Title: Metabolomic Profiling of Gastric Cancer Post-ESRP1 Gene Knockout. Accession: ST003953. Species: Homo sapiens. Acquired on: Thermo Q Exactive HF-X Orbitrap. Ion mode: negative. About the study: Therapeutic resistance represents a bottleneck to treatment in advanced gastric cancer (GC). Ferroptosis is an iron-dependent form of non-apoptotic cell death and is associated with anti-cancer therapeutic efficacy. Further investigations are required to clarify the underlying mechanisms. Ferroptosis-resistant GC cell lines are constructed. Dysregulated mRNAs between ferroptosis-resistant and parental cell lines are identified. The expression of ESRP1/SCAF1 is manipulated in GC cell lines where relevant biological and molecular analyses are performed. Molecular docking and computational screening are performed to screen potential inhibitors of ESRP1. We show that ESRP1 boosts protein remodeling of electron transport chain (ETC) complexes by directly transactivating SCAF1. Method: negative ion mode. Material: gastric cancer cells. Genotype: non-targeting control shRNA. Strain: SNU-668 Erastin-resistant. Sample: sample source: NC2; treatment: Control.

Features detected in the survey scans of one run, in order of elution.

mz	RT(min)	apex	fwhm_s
216.937	7.45	2.7e6	9
235.935	7.45	1.8e6	2
106.956	7.45	1.7e6	4
155.978	7.45	1.4e6	3
578.873	7.45	1.4e6	2
320.888	7.45	1.3e6	4
330.917	7.45	1.3e6	3
135.006	7.45	1.3e6	4
92.959	7.45	1.2e6	4
338.886	7.45	1.2e6	4
128.959	7.45	1.1e6	3
342.881	7.45	9.2e5	3
570.842	7.45	8.2e5	2
170.870	7.45	8.0e5	3
436.866	7.45	7.7e5	2
538.822	7.45	6.6e5	2
330.855	7.46	2.1e6	5
340.883	7.46	1.6e6	4
218.934	7.46	1.4e6	5
322.886	7.46	1.2e6	4
278.819	7.46	6.9e5	4
613.830	7.46	6.9e5	2
276.823	7.46	6.5e5	3
165.836	7.47	2.7e6	4
189.861	7.47	1.8e6	3
312.857	7.47	1.7e6	5
310.860	7.47	1.4e6	4
167.834	7.47	1.2e6	3
383.871	7.47	1.2e6	4
244.801	7.47	9.7e5	7
314.854	7.47	6.5e5	5
328.831	7.47	4.9e5	4
124.894	7.47	4.1e5	4
444.740	7.47	3.1e6	4
268.791	7.47	2.1e6	4
446.738	7.47	1.7e6	5
270.787	7.47	1.4e6	3
191.857	7.47	1.4e6	4
266.794	7.47	1.2e6	3
481.788	7.47	9.5e5	4
242.940	7.47	9.0e5	3
193.854	7.47	7.8e5	3
373.843	7.47	5.1e5	2
406.780	7.47	4.3e5	5
174.828	7.48	2.6e6	4
309.801	7.48	1.0e6	5
447.738	7.48	8.5e5	4
176.825	7.48	8.3e5	6
206.845	7.48	8.1e5	7
315.792	7.48	7.1e5	6
448.735	7.48	6.2e5	4
441.747	7.48	6.1e5	3
434.712	7.48	5.7e5	4
320.799	7.48	5.0e5	6
308.800	7.49	2.3e6	6
442.743	7.49	2.3e6	4
338.792	7.49	2.2e6	5
303.766	7.49	1.5e6	5
330.760	7.49	1.4e6	6
328.763	7.49	1.2e6	6
258.762	7.49	1.1e6	5
336.795	7.49	1.0e6	5
260.759	7.49	8.7e5	4
337.816	7.49	8.6e5	7
308.773	7.49	8.2e5	5
270.876	7.49	8.2e5	5
268.879	7.49	8.2e5	6
386.722	7.49	7.3e5	6
210.902	7.49	6.8e5	11
318.802	7.49	6.7e5	6
262.844	7.49	6.0e5	8
128.880	7.49	5.6e5	3
326.766	7.49	5.6e5	8
372.830	7.49	5.3e5	4
204.848	7.49	4.8e5	10
400.745	7.49	4.8e5	5
408.777	7.49	4.7e5	3
256.765	7.49	4.0e5	2
347.845	7.49	3.6e5	3
292.799	7.50	1.9e6	9
374.827	7.50	8.5e5	3
305.763	7.50	8.3e5	6
398.748	7.50	7.8e5	4
298.744	7.50	7.5e5	9
342.786	7.50	7.1e5	6
316.789	7.50	7.0e5	7
426.680	7.50	7.0e5	4
380.687	7.50	6.5e5	8
155.873	7.50	6.5e5	11
402.696	7.50	4.5e5	3
436.709	7.50	3.8e5	3
272.836	7.50	3.4e5	5
227.809	7.51	2.6e6	9
388.719	7.51	9.5e5	4
299.772	7.51	8.8e5	4
406.717	7.51	7.3e5	4
317.738	7.51	6.8e5	8
362.801	7.51	5.8e5	7
366.795	7.51	5.8e5	6
157.914	7.51	5.6e5	8
326.723	7.51	5.3e5	7
404.720	7.51	4.9e5	3
166.923	7.51	4.6e5	28
422.686	7.51	4.3e5	2
142.921	7.51	4.1e5	9
112.895	7.51	3.6e5	12
325.790	7.51	3.4e5	3
304.763	7.51	2.4e6	6
302.828	7.51	2.1e6	6
208.905	7.51	2.0e6	13
298.771	7.51	1.9e6	7
301.769	7.51	1.8e6	5
239.835	7.51	1.8e6	8
240.832	7.51	1.7e6	8
294.796	7.51	1.5e6	8
250.818	7.51	1.5e6	9
290.802	7.51	1.1e6	6
286.881	7.51	1.1e6	9
206.788	7.51	1.1e6	9
248.821	7.51	1.1e6	9
260.847	7.51	1.1e6	8
265.854	7.51	1.0e6	11
332.758	7.51	9.5e5	5
288.879	7.51	9.4e5	8
327.787	7.51	9.3e5	6
329.784	7.51	8.2e5	4
345.753	7.51	8.1e5	7
155.875	7.51	7.8e5	5
280.773	7.51	7.7e5	11
128.865	7.51	7.6e5	5
364.798	7.51	7.3e5	9
150.953	7.51	6.9e5	3
325.727	7.51	5.5e5	6
382.684	7.51	5.5e5	2
414.722	7.51	5.1e5	3
329.764	7.51	5.1e5	4
283.771	7.51	4.8e5	9
208.842	7.51	4.8e5	10
349.747	7.51	4.8e5	5
256.835	7.51	4.7e5	7
200.873	7.51	4.1e5	8
250.834	7.51	4.0e5	8
142.948	7.51	3.5e5	4
251.831	7.52	2.3e6	10
300.742	7.52	8.9e5	9
424.683	7.52	8.2e5	4
376.693	7.52	7.7e5	7
204.791	7.52	7.5e5	7
157.944	7.52	6.6e5	5
354.769	7.52	5.1e5	5
404.693	7.52	5.0e5	3
416.652	7.52	3.7e5	2
412.657	7.52	3.4e5	4
316.737	7.53	1.5e6	8
162.876	7.53	1.0e6	8
394.665	7.53	5.2e5	5
334.712	7.53	4.2e5	7
186.924	7.54	2.9e6	11
324.726	7.54	1.6e6	8
282.770	7.54	1.4e6	10
160.880	7.54	9.2e5	3
258.850	7.54	9.0e5	7
160.805	7.54	8.3e5	5
378.690	7.54	8.2e5	6
286.765	7.54	7.6e5	10
130.917	7.54	7.1e5	10
264.858	7.54	7.0e5	7
155.946	7.54	6.5e5	10
157.915	7.54	5.2e5	5
214.850	7.54	4.8e5	3
474.610	7.54	3.6e5	5
212.853	7.54	3.1e5	8
154.898	7.55	2.3e6	11
110.898	7.55	2.0e6	19
284.767	7.55	1.6e6	9
156.895	7.55	1.4e6	13
253.828	7.55	1.4e6	10
178.883	7.55	8.9e5	8
252.815	7.55	8.2e5	9
162.801	7.55	7.9e5	10
347.750	7.55	7.3e5	8
186.914	7.55	4.7e5	6
157.872	7.55	4.3e5	4
242.803	7.55	3.2e5	9
132.867	7.55	2.3e6	13
249.833	7.55	1.2e6	10
135.894	7.55	1.1e6	13
211.952	7.55	6.8e5	10
296.793	7.55	6.6e5	9
148.863	7.55	5.4e5	9
482.859	7.55	3.8e5	2
303.098	7.55	3.4e5	3
184.881	7.55	3.3e5	5
108.901	7.56	3.2e6	7
183.926	7.56	4.1e5	9
137.891	7.56	3.7e5	9
125.912	7.56	3.5e5	10
134.864	7.57	1.4e6	13
176.885	7.57	1.0e6	7
196.879	7.57	7.6e5	9
240.789	7.57	7.4e5	9
132.899	7.57	5.5e5	12
152.883	7.57	5.4e5	8
171.888	7.57	5.3e5	7
254.839	7.57	4.8e5	7
138.914	7.57	4.0e5	7
158.919	7.57	3.7e5	6
193.959	7.57	3.4e5	9
380.905	7.57	3.2e5	3
146.866	7.58	1.5e6	13
144.869	7.58	1.4e6	12
156.865	7.58	1.3e6	11
136.862	7.58	6.7e5	13
182.883	7.58	6.3e5	9
184.934	7.58	6.2e5	10
199.751	7.58	5.3e5	12
158.862	7.58	3.1e5	7
176.836	7.59	1.6e6	10
198.876	7.59	6.9e5	12
195.758	7.59	6.9e5	8
242.786	7.59	6.6e5	7
175.839	7.59	5.7e5	10
173.842	7.59	5.6e5	10
150.886	7.59	4.3e5	12
274.833	7.59	3.9e5	6
168.854	7.59	3.5e5	9
252.926	7.59	3.4e5	4
242.879	7.59	3.1e5	9
182.974	7.59	5.8e5	11
340.883	7.59	3.3e5	7
210.949	7.60	3.7e6	12
151.873	7.60	8.6e5	12
138.951	7.60	5.8e5	13
162.878	7.60	5.7e5	4
138.891	7.60	4.4e5	15
172.842	7.61	3.6e6	11
154.868	7.61	2.2e6	12
152.871	7.61	8.0e5	7
182.947	7.61	5.5e5	5
256.902	7.61	4.9e5	6
482.859	7.62	4.6e5	5
166.857	7.62	4.0e5	5
233.927	7.62	3.8e5	10
160.805	7.63	6.1e5	3
150.953	7.63	4.9e5	5
140.887	7.63	4.2e5	11
128.920	7.63	3.8e5	4
128.865	7.63	3.7e5	9
140.949	7.63	3.5e5	11
155.874	7.63	3.4e5	5
197.755	7.63	1.1e6	13
201.796	7.63	3.1e5	4
197.818	7.64	6.5e5	14
246.806	7.64	3.9e5	10
171.831	7.65	4.7e5	10
380.905	7.66	3.2e5	9
199.793	7.67	3.5e5	7
212.848	7.67	3.4e5	11
195.800	7.67	5.0e5	6
239.760	7.67	3.8e5	8
169.833	7.68	9.5e5	15
264.935	7.68	3.1e5	5
220.880	7.69	3.5e5	6
168.849	7.70	4.1e5	6
361.848	7.70	2.8e5	6
170.846	7.71	5.6e5	15
188.847	7.71	4.1e5	12
195.800	7.72	4.3e5	10
90.999	7.75	3.9e5	10
197.797	7.76	7.2e5	17
197.799	7.76	5.3e5	4
195.799	7.76	5.1e5	3
165.894	7.76	3.9e5	16
144.922	7.78	4.3e5	18
96.959	7.79	3.1e6	9
112.985	7.79	2.6e6	11
130.086	7.80	1.6e6	27
150.953	7.80	3.4e5	13
120.954	7.82	2.2e6	6
112.985	7.82	2.8e6	5
197.818	7.82	4.5e5	4
206.839	7.83	3.7e5	10
96.959	7.85	3.6e6	2
197.796	7.87	4.7e5	3
278.907	7.88	4.7e5	17
111.019	7.88	1.7e6	30
120.954	7.89	2.2e6	4
197.818	7.89	4.5e5	2
197.818	7.95	5.1e5	3
